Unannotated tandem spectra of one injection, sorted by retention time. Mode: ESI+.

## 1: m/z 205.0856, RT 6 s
58.0640: 6, 59.0748: 13, 62.9316: 6, 78.9812: 16, 84.9962: 26, 88.0740: 7, 98.0915: 9, 103.0016: 32, 112.9736: 6, 118.0797: 100, 118.9319: 7, 132.0743: 7, 145.0018: 30, 145.0436: 21, 149.0182: 17, 152.0766: 20, 160.9434: 15, 162.9933: 19, 163.0848: 7, 164.0144: 7, 170.9561: 9, 175.1129: 7, 187.1029: 29, 188.0840: 16, 188.1275: 5, 190.1335: 9, 192.0328: 6, 202.9515: 9

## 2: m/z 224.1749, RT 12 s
77.0376: 9, 84.0793: 19, 88.1085: 8, 93.0650: 12, 98.0687: 13, 99.0509: 8, 121.0601: 13, 122.0652: 27, 123.0152: 11, 123.0495: 46, 123.0838: 7, 138.9619: 7, 140.0388: 10, 140.0762: 27, 140.1114: 21, 141.0956: 32, 141.1304: 32, 149.0155: 9, 150.0204: 23, 164.1102: 44, 165.0505: 17, 165.0937: 27, 178.0478: 10, 182.0842: 19, 182.1197: 100, 182.1573: 19, 207.1168: 16, 207.1500: 12

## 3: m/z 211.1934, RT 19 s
88.1092: 100, 169.0992: 6

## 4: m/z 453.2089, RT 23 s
112.8954: 2, 114.8929: 1, 333.0637: 1, 354.0520: 1, 354.9777: 1, 355.0528: 16, 370.0214: 4, 371.0281: 44, 371.1113: 1, 379.0303: 3, 393.0753: 1, 453.2090: 100

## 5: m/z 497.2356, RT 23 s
136.9400: 34, 218.9421: 23, 234.9178: 14, 300.9449: 10, 316.9204: 37, 317.0558: 1, 332.8938: 7, 370.0267: 1, 398.9238: 12, 399.0293: 1, 399.1517: 1, 414.8918: 2, 436.9996: 4, 497.2354: 100

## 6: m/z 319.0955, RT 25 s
94.9306: 1, 136.9398: 17, 138.9379: 32, 218.9428: 8, 220.9035: 1, 220.9401: 15, 234.9177: 1, 236.9152: 9, 258.9774: 1, 274.9126: 2, 319.0943: 100

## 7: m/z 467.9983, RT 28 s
175.0162: 3, 331.1337: 14, 339.0519: 2, 370.0251: 32, 377.0894: 9, 387.1996: 7, 395.1028: 24, 409.1662: 2, 414.3075: 3, 415.3077: 3, 433.1490: 9, 433.1672: 2, 433.3027: 3, 451.1648: 100, 451.3266: 4, 467.9985: 9

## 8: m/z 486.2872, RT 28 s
55.0575: 2, 83.0872: 6, 100.1134: 55, 105.0707: 5, 121.0652: 2, 267.1236: 2, 387.1808: 16, 484.7403: 2, 486.2845: 100

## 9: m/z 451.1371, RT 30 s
165.0328: 13, 175.0150: 17, 181.0236: 5, 219.1731: 9, 231.0856: 7, 275.0694: 9, 313.1364: 5, 331.1317: 74, 332.0522: 6, 332.0721: 6, 339.0384: 7, 340.2789: 10, 341.2804: 7, 369.1833: 5, 377.0870: 6, 377.1015: 15, 387.1935: 29, 390.9878: 13, 391.0495: 7, 391.1587: 6, 395.1004: 100, 415.3007: 30, 416.3136: 6, 433.1565: 41, 433.3122: 16, 434.1555: 13, 434.1708: 7, 434.2020: 22

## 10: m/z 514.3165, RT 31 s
55.0567: 1, 83.0870: 4, 100.1132: 35, 119.0859: 19, 135.0804: 4, 281.1388: 4, 295.1184: 1, 303.1226: 1, 397.2013: 1, 415.2119: 33, 512.6786: 1, 514.3150: 100

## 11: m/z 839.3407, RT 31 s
425.1362: 46, 453.1667: 100, 839.3387: 12

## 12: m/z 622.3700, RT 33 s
105.0736: 2, 208.1055: 1, 208.1370: 4, 208.1524: 2, 208.1713: 2, 219.1745: 68, 236.1432: 3, 267.1208: 3, 337.0987: 2, 387.1749: 14, 404.1988: 2, 404.2288: 2, 415.2184: 2, 432.2339: 2, 437.1989: 5, 438.2052: 2, 453.1750: 4, 620.3884: 1, 622.3719: 100

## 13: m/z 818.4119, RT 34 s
119.0865: 11, 135.0808: 3, 267.1223: 2, 281.1394: 7, 387.1812: 30, 404.2081: 17, 415.2122: 100, 432.2390: 46, 818.4105: 22

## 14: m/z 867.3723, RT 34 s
451.7263: 3, 453.1664: 100, 454.8828: 14, 867.3680: 15

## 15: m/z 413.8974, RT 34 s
88.0851: 13, 88.1142: 58, 100.1154: 100, 119.0867: 34, 263.1166: 34, 280.1337: 46

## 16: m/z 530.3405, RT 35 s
88.1154: 6, 100.1131: 6, 115.0913: 6, 116.0711: 4, 116.1059: 10, 116.1436: 100, 119.0873: 7, 133.0850: 14, 231.1997: 4, 295.1028: 3, 297.1341: 6, 304.0502: 3, 319.2984: 3, 341.1130: 54, 342.0919: 3, 415.2037: 8, 415.2336: 3, 415.2573: 8, 417.1977: 5, 417.2230: 7, 431.2151: 5, 456.1750: 3, 470.1485: 12, 476.9948: 7, 484.1732: 5, 512.1700: 12, 513.2479: 5, 513.3596: 28

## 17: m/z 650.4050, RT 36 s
119.0860: 4, 203.1442: 2, 219.1743: 51, 235.1795: 4, 236.1382: 1, 236.1824: 4, 415.2129: 18, 432.2429: 5, 437.1919: 3, 454.1653: 1, 650.4036: 100

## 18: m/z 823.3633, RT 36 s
409.1634: 25, 437.1947: 100, 453.1686: 2, 823.3653: 29

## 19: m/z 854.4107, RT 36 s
437.1938: 52, 438.1970: 100, 439.1980: 93, 440.2010: 47, 453.1641: 3, 837.4036: 5, 854.4052: 87

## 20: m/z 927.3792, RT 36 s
453.1643: 14, 455.1667: 2, 513.1786: 100, 867.3574: 13, 927.3757: 49

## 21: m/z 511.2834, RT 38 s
96.0825: 3, 97.0780: 70, 286.1308: 3, 437.1885: 19, 453.1705: 96, 511.2827: 100

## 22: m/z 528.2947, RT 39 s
89.0663: 7, 114.0611: 6, 114.0933: 14, 119.0865: 51, 133.0581: 3, 133.0870: 6, 135.0826: 18, 151.0963: 4, 177.1102: 3, 195.1241: 10, 248.0234: 4, 260.0038: 3, 260.0177: 9, 283.1780: 8, 290.0247: 3, 317.2771: 5, 327.1972: 49, 394.0851: 15, 415.2086: 100, 453.1669: 7, 454.1565: 4, 454.1762: 9, 468.1345: 41, 468.1606: 3, 493.3746: 25, 511.3303: 4, 511.3652: 7, 511.3844: 15

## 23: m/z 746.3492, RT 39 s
119.0863: 13, 135.0815: 4, 281.1393: 7, 397.2024: 3, 415.2120: 100, 432.2386: 56, 453.1670: 4, 746.3554: 8

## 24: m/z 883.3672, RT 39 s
415.2120: 2, 437.1948: 43, 453.1691: 100, 454.1709: 3, 455.1697: 6, 468.1834: 3, 469.1627: 25, 469.2195: 36, 469.2650: 3, 883.3649: 34

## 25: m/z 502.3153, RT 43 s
88.0770: 11, 88.1136: 100, 119.0862: 13, 135.0812: 3, 281.1388: 2, 415.2133: 28

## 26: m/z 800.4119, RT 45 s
119.0855: 11, 135.0813: 3, 281.1378: 5, 313.1201: 10, 369.1821: 51, 386.2110: 26, 415.2108: 100, 432.2394: 27, 800.4141: 29

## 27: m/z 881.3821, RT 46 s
453.1659: 22, 467.1830: 100, 881.3863: 19

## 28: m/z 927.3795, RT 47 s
379.1073: 2, 453.1593: 23, 513.1790: 100, 867.3615: 55, 927.3831: 61

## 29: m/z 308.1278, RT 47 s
77.0401: 2, 84.0875: 1, 103.0566: 18, 115.0461: 2, 117.0687: 1, 160.9723: 6, 167.0885: 1, 174.1487: 6, 206.0976: 7, 234.0922: 14, 272.2567: 1, 276.1014: 44, 277.0360: 4, 291.1140: 4, 308.1291: 100

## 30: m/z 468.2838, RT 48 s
83.0874: 3, 89.0648: 1, 100.1118: 31, 133.0853: 2, 184.0722: 2, 223.1487: 1, 239.1448: 2, 239.1563: 1, 283.1750: 4, 331.1317: 7, 339.0335: 2, 377.0835: 2, 377.0965: 2, 387.1925: 3, 387.3310: 1, 395.0997: 10, 397.2963: 1, 397.3172: 3, 405.3365: 2, 415.3207: 4, 432.3625: 3, 433.1507: 3, 433.3242: 3, 450.3167: 1, 451.1652: 33, 451.3490: 6, 451.3757: 2, 468.2871: 100

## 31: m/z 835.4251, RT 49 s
287.1479: 2, 420.2008: 4, 421.2194: 100, 437.1931: 23, 835.4180: 53

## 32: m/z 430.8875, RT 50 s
74.9989: 3, 98.9880: 21, 105.0745: 2, 119.0872: 5, 133.0673: 29, 134.0647: 23, 134.1042: 1, 151.0744: 8, 208.9472: 13, 208.9595: 7, 210.9529: 6, 251.1277: 8, 252.1301: 9, 263.1209: 5, 264.1305: 12, 279.1176: 13, 279.1341: 4, 280.1177: 15, 297.1275: 7, 314.1267: 2, 318.9177: 11, 320.9138: 31, 395.3094: 1, 413.1904: 3, 414.1981: 35, 430.8882: 100

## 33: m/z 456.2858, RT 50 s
59.0629: 15, 60.0836: 4, 88.0772: 14, 88.1133: 100, 119.0871: 8, 120.0854: 3, 156.1389: 9, 223.1687: 3, 369.1854: 3, 375.3208: 9, 385.3157: 15, 397.2056: 3, 403.3236: 27, 421.3293: 40, 439.2377: 7, 439.3394: 39, 454.7197: 6

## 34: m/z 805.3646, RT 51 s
391.1832: 14, 421.2200: 2, 437.1939: 100, 805.3666: 33

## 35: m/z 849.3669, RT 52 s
119.0852: 2, 415.2114: 7, 416.2154: 12, 417.2170: 12, 418.2206: 5, 433.2430: 3, 434.2458: 3, 435.1619: 100, 435.2476: 2, 437.1940: 41, 453.1693: 9, 849.3716: 34

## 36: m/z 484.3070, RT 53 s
55.0571: 1, 83.0871: 2, 88.0773: 5, 88.1140: 25, 100.1137: 21, 119.0871: 1, 133.0654: 5, 251.1275: 7, 263.1279: 1, 283.1747: 1, 385.2063: 2, 389.3341: 1, 395.3333: 1, 397.2069: 1, 403.3596: 4, 413.3429: 3, 431.3530: 5, 449.3623: 5, 467.3783: 5, 482.7566: 1, 484.3057: 100

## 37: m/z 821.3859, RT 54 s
407.1838: 94, 437.1944: 100, 453.1713: 13, 821.3853: 49

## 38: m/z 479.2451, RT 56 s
119.0842: 1, 330.2042: 1, 354.1952: 1, 419.1828: 27, 433.1646: 2, 434.1884: 1, 434.2610: 1, 435.2601: 6, 438.2050: 2, 450.2875: 1, 462.2201: 4, 479.2405: 100

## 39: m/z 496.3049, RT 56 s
55.0580: 1, 83.0874: 2, 100.1134: 23, 119.0863: 4, 263.1284: 7, 397.1993: 10, 436.1640: 1, 437.1920: 1, 438.1987: 1, 496.3058: 100

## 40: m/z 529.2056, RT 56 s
100.1152: 2, 409.1744: 18, 416.2131: 2, 469.1624: 3, 473.1469: 100, 529.2093: 48

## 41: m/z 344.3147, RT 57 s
88.1114: 3, 98.9851: 8, 105.0335: 2, 152.0640: 3, 153.0752: 2, 163.0753: 9, 164.0796: 9, 168.0587: 3, 174.9941: 9, 215.0278: 5, 233.0325: 3, 251.0035: 6, 251.0511: 3, 295.2236: 2, 309.2360: 3, 327.0100: 13, 327.0789: 100, 327.2020: 5

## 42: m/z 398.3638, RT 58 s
55.0584: 3, 69.0366: 3, 83.0877: 9, 85.0298: 4, 88.1123: 3, 100.1131: 100, 102.1252: 4, 107.0852: 4, 119.0863: 42, 120.0895: 30, 133.0654: 7, 134.0690: 4, 135.0832: 8, 161.1259: 3, 185.0989: 3, 200.0975: 6, 218.1219: 4, 231.1098: 6, 248.1292: 4, 263.1307: 16, 264.1346: 25, 265.2281: 4, 311.2178: 3, 323.2599: 5, 338.2092: 14, 339.2508: 5, 363.2908: 15, 381.3019: 13

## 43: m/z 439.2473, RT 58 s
69.0387: 3, 83.0509: 4, 100.1128: 4, 101.1092: 4, 111.0466: 5, 115.0530: 3, 119.0863: 100, 133.0627: 16, 171.1099: 2, 223.1718: 4, 239.1522: 2, 261.1118: 53, 263.1240: 2, 305.1191: 5, 305.1814: 6, 361.3062: 2, 385.3032: 3, 386.3103: 2, 387.3338: 2, 393.3304: 3, 403.3113: 3, 421.3282: 6, 422.3415: 2, 422.3666: 2, 439.2493: 79

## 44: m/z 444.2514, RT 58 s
59.0629: 6, 100.1136: 3, 102.1291: 5, 119.0856: 27, 120.0910: 1, 133.0654: 5, 135.0814: 1, 175.0634: 2, 251.1248: 2, 253.1573: 2, 279.1218: 2, 281.2455: 2, 283.1151: 1, 287.0652: 2, 293.1409: 1, 307.1091: 2, 343.1315: 14, 363.3252: 1, 390.3420: 4, 391.3141: 4, 395.1879: 1, 399.2002: 21, 399.2421: 1, 409.3300: 2, 427.2109: 48, 427.3103: 3, 427.3398: 3, 444.2570: 100

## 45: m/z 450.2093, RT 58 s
119.0857: 39, 135.0800: 5, 299.1071: 3, 349.0921: 5, 394.0922: 4, 397.3080: 4, 405.1553: 7, 432.3539: 4, 432.8932: 3, 433.1770: 100, 433.3286: 4, 450.2108: 34

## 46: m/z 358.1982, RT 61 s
59.0682: 3, 91.0543: 6, 119.0848: 4, 149.0226: 11, 165.0686: 5, 173.1341: 9, 205.0858: 7, 228.0975: 3, 229.0448: 6, 239.0618: 5, 245.2249: 4, 247.0636: 3, 251.0521: 3, 256.9646: 7, 265.0627: 4, 313.1437: 18, 341.0953: 100, 341.1802: 8, 358.2012: 66

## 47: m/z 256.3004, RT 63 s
57.0734: 6, 58.0684: 3, 60.0838: 10, 71.0877: 4, 85.1026: 2, 256.3002: 100

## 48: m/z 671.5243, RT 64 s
256.3003: 100, 257.3036: 69

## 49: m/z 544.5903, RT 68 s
86.0972: 2, 104.1076: 3, 125.0001: 3, 184.0731: 100, 256.2997: 61, 526.3286: 12, 544.5886: 8

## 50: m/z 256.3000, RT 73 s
57.0735: 5, 58.0686: 2, 60.0840: 10, 71.0881: 3, 85.1029: 2, 256.3001: 100

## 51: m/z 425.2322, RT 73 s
85.0286: 14, 99.0437: 10, 105.0736: 3, 107.0863: 2, 133.0650: 100, 135.0825: 8, 141.0899: 17, 151.0704: 2, 159.1172: 3, 177.1229: 12, 187.1132: 5, 203.1072: 4, 231.1019: 3, 233.1171: 16, 239.1488: 4, 240.1434: 5, 249.1118: 10, 256.3012: 2, 275.1720: 3, 291.1577: 83, 390.3027: 7, 407.3090: 3, 408.3152: 4, 408.3344: 3, 425.2284: 57

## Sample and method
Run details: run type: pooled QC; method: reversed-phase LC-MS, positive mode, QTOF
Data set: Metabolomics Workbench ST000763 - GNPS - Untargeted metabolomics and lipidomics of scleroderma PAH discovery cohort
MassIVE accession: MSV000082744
